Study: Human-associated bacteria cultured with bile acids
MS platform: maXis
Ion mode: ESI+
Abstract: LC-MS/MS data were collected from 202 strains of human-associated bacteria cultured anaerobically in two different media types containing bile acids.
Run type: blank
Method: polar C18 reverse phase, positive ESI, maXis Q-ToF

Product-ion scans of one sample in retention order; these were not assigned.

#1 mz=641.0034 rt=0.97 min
strong (>30%): 622.0312 602.0292 564.9352 531.1514 523.0150 489.4393 392.8935 371.9441 353.3985 177.0603

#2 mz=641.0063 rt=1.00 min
strong (>30%): 602.0204
medium (5-30%): 622.0285 599.6063 547.8947 532.1180 517.2319 504.3175 458.7850 455.2392 259.9799

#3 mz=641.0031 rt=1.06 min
strong (>30%): 603.0230 602.0239
medium (5-30%): 622.0320 575.7375 562.9412 520.0213 460.8211 424.4261 403.8148 299.0317

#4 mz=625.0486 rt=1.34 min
strong (>30%): 622.0297
medium (5-30%): 623.0323 540.0055
weak (<5%): 558.0156 477.9901 475.9931 455.9873 415.9721 413.9788 393.9734

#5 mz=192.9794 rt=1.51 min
strong (>30%): 135.0445 107.0484
medium (5-30%): 186.9397 167.0239 158.9359 126.0627 108.0531 101.9694 100.9932 90.9033

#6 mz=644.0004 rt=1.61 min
strong (>30%): 644.0095
medium (5-30%): 603.0398 602.0323 578.3956 526.8614 442.7958 347.0060 325.0186
weak (<5%): 515.8116 93.0693

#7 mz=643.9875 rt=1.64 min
strong (>30%): 622.0346 602.0206 520.9513 520.1910 457.9825 456.9267
medium (5-30%): 618.2636 603.0391 597.7300 537.8564

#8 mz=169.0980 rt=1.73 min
strong (>30%): 84.9592
medium (5-30%): 132.9317 124.0857 120.9566 112.9948 106.0305 98.0638 86.9712 81.0650

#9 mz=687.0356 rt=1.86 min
strong (>30%): 622.0292 602.0158
medium (5-30%): 623.0291 603.0425 544.8599 496.7645 437.3029 308.8997 150.0218 131.0037

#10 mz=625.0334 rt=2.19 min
strong (>30%): 622.0289
medium (5-30%): 623.0325 558.0172 540.0068 477.9894 475.9947 393.9721
weak (<5%): 455.9885 415.9726 331.9539

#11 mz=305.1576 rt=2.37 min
strong (>30%): 305.1585
medium (5-30%): 296.8699 262.9538 230.9312 201.0026 198.9778 197.8860 197.0980 171.8658 84.9592

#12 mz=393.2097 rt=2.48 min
strong (>30%): 393.2117
medium (5-30%): 355.9583 321.1375 238.9840 212.0529 196.9078 162.9618 149.0283 120.9773 86.1009

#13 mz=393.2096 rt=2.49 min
strong (>30%): 393.2128
medium (5-30%): 347.9256 313.8688 264.9054 255.9628 240.0252 216.0239 180.0910 162.9224 100.9799

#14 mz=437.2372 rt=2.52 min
strong (>30%): 437.2316
medium (5-30%): 399.9313 375.9598 314.8765 282.9015 243.0346 191.0338 181.0303 129.0991 95.0496

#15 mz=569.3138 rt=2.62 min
strong (>30%): 569.3207
medium (5-30%): 490.0099 449.5206 444.8014 444.2854 415.8629 347.8395 328.9486 262.9298 168.0578

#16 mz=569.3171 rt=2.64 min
strong (>30%): 569.3162
medium (5-30%): 557.0397 414.8645 379.8267 370.8409 359.3119 340.9083 245.0677 216.9649 120.0826

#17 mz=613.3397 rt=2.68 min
strong (>30%): 613.3372
medium (5-30%): 497.0217 480.8234 368.9088 346.2416 326.8516 198.9377 189.0899 129.0651 90.9758

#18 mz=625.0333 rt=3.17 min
strong (>30%): 622.0286
medium (5-30%): 623.0314 540.0075
weak (<5%): 558.0157 477.9915 475.9949 455.9873 393.9710

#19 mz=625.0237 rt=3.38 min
strong (>30%): 622.0290
medium (5-30%): 623.0331 540.0072 477.9913
weak (<5%): 558.0176 541.0092 475.9934 455.9882 415.9745 393.9723

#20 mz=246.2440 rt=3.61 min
strong (>30%): 246.2452
medium (5-30%): 229.2330 228.2351 106.0867 102.0912 88.0746 84.9603
weak (<5%): 162.0735 148.1110 98.9937

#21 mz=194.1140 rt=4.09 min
strong (>30%): 135.0439 107.0494
medium (5-30%): 183.9128 172.9801 165.0820 149.0403 136.0479 127.0734 122.9967 108.0539

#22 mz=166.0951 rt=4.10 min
strong (>30%): 84.9605
medium (5-30%): 139.1172 139.0054 131.0428 125.9850 121.0774 120.0812 104.0534 102.9713 85.9628

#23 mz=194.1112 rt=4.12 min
strong (>30%): 135.0437 107.0489
medium (5-30%): 188.9770 176.0826 151.0471 134.9948 134.9768 133.0408 125.9392 100.9703

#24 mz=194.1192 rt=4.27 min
strong (>30%): 135.0444 107.0488
medium (5-30%): 194.1179 154.0681 151.0749 119.0527 118.0445 103.0553 98.0620 85.0648

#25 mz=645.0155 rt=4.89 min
strong (>30%): 557.2253 530.7854 428.7967 412.9059 389.4117 370.9654 364.0579 359.0377 120.9903 117.0720

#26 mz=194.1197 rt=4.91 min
strong (>30%): 135.0440 107.0495
medium (5-30%): 179.9746 149.1090 136.0503 132.9537 122.0214 108.0499 98.0574 83.9282

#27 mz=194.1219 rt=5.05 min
strong (>30%): 135.0443 107.0511
medium (5-30%): 192.1378 186.9366 140.9573 136.0471 134.0913 118.9092 109.0738 98.0594

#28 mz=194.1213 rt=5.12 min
strong (>30%): 135.0439 107.0480
medium (5-30%): 134.0128 133.9682 98.0611 91.0540 90.9445 84.9588
weak (<5%): 118.9464 116.9658

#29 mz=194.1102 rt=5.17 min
strong (>30%): 135.0425
medium (5-30%): 177.1034 161.0422 136.0509 108.0534 107.0478 105.0676 98.9719 98.0586 95.0478

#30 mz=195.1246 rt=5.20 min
strong (>30%): 135.0445 107.0473
medium (5-30%): 192.9832 184.0570 152.9695 136.0910 134.0620 108.0524 107.0711 98.0613

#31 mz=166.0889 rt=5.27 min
strong (>30%): 84.9610
medium (5-30%): 150.0631 125.0807 124.0868 122.0932 118.0618 107.0622 104.0523 103.0547 83.0593

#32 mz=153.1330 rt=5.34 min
strong (>30%): 140.9916 137.1077 130.9678 125.1111 110.0362 98.0572 96.0804 94.9914 82.0652 80.0241

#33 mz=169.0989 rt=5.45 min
strong (>30%): 84.9598
medium (5-30%): 160.9203 139.0850 125.9865 122.0865 114.9705 107.9257 88.9527 88.9375 77.0373

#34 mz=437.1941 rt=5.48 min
strong (>30%): 437.1894
medium (5-30%): 352.1171 276.9100 262.9515 256.0431 168.9412 140.9644 137.0051 114.9191 103.0102

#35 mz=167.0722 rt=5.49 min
strong (>30%): 84.9601
medium (5-30%): 151.1021 130.9947 125.0731 124.0855 123.0398 120.9779 120.0846 103.0518 101.9520

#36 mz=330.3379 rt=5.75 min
strong (>30%): 330.3408
medium (5-30%): 316.9058 312.3252 287.3152 241.0714 214.9111 169.9813 158.9291 106.0837 88.0770

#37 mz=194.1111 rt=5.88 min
strong (>30%): 135.0435 107.0496
medium (5-30%): 168.9506 152.0837 151.9815 130.8901 125.0740 116.9795 113.9426 112.9902

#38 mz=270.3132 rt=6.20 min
strong (>30%): 270.3153 186.2213
medium (5-30%): 218.1254 175.0492 158.1927 147.0792 133.9879 131.0003 102.1285 93.0722

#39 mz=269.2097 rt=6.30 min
strong (>30%): 231.0714 208.0843 203.0456 186.2290 160.9922 158.1928 133.1049 97.1031
medium (5-30%): 225.0108 222.1448

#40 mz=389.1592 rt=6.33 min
strong (>30%): 323.0779 248.0523 247.0455 211.0299
medium (5-30%): 324.0866 305.0629 289.0537 287.0575 230.0311 229.0311

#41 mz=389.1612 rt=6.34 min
strong (>30%): 247.0470 229.0344 211.0251 91.0541
medium (5-30%): 323.0755 307.0740 305.0743 287.0535 248.0481 171.0168

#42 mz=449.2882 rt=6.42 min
strong (>30%): 449.2877
weak (<5%): 447.2836 338.1630 337.1629 317.2026 306.2490 243.1183 174.9474 140.9600 128.9535

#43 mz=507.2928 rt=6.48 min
strong (>30%): 507.2882
medium (5-30%): 449.2955 437.2148 416.2603 369.2242 304.1948 236.9936 184.8981 161.0197 90.9772

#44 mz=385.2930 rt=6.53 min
strong (>30%): 385.2957 299.0620 225.0454 223.0636
medium (5-30%): 281.0519 227.0475 217.2135 207.0328 184.8875 169.0331

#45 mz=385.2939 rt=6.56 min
strong (>30%): 385.2960
medium (5-30%): 325.3595 225.0433 207.0290 184.8906 149.0517
weak (<5%): 330.0190 281.0528 216.9251 164.0876

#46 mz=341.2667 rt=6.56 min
strong (>30%): 341.2655
medium (5-30%): 286.1452 184.0543 163.0745 151.1524 136.1206 129.1106 112.1112
weak (<5%): 326.1881 294.2467

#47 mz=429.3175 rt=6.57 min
strong (>30%): 429.3165 158.9652
medium (5-30%): 388.1701 226.9556 101.0594 90.9770
weak (<5%): 362.2398 259.2382 222.2370 121.0290

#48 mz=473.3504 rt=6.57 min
strong (>30%): 200.9537 129.9650
medium (5-30%): 415.2245 411.2473 382.9048 361.1857 227.2007 201.9596 184.8865 150.0409

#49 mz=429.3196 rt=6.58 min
strong (>30%): 429.3197 90.9765
medium (5-30%): 427.1846 324.3323 303.1683 227.9486 217.0818 158.9674 128.9587 95.0853

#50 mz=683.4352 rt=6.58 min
strong (>30%): 683.4355
medium (5-30%): 669.1461 362.8495 345.2393 322.8217 305.1171 264.9308 226.8742 217.0359 200.9566

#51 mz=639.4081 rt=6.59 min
strong (>30%): 639.4126
medium (5-30%): 636.4622 636.4232 540.1939 226.9555 226.8710 200.9562 186.9070 126.0597 90.9773

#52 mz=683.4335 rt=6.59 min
strong (>30%): 683.4365
medium (5-30%): 612.9670 362.8445 355.2569 345.2408 302.9039 294.8619 253.8780 200.9626 140.0753

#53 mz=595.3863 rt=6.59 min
strong (>30%): 595.3802
medium (5-30%): 592.4219 409.1158 326.8967 291.0830 252.8694 200.9586 184.8872 182.9767 90.9759

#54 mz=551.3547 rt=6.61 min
strong (>30%): 551.3586
medium (5-30%): 549.3431 548.4965 481.2526 385.2649 337.2719 155.0638 123.0426 116.0803 111.0709

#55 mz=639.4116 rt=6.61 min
strong (>30%): 639.4086
medium (5-30%): 637.1078 617.6306 607.8879 472.2638 437.1852 404.9170 241.9803 200.9515 158.9637

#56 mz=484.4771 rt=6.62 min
strong (>30%): 484.4799 283.2662 256.2639 255.2301 228.2319
medium (5-30%): 284.3026 272.0532 246.2512 229.2429 102.0901

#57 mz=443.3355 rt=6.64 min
strong (>30%): 443.3322
medium (5-30%): 441.3159 374.1911 325.2770 300.9724 202.8991 173.0965 171.0186 128.9562 125.0198

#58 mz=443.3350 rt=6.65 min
strong (>30%): 443.3325
medium (5-30%): 441.3172 341.2177 264.9210 262.8697
weak (<5%): 328.2339 240.9985 231.1030 201.0213 191.1019

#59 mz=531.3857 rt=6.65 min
strong (>30%): 531.3905
medium (5-30%): 529.3605 474.3468 261.1061 200.9520 193.9239 185.8893 184.8900 158.9642 90.9775

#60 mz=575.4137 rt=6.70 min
strong (>30%): 575.4132
medium (5-30%): 573.2715 200.9491 184.8933 151.0789
weak (<5%): 559.3562 541.3539 416.7863 263.0555 190.0464
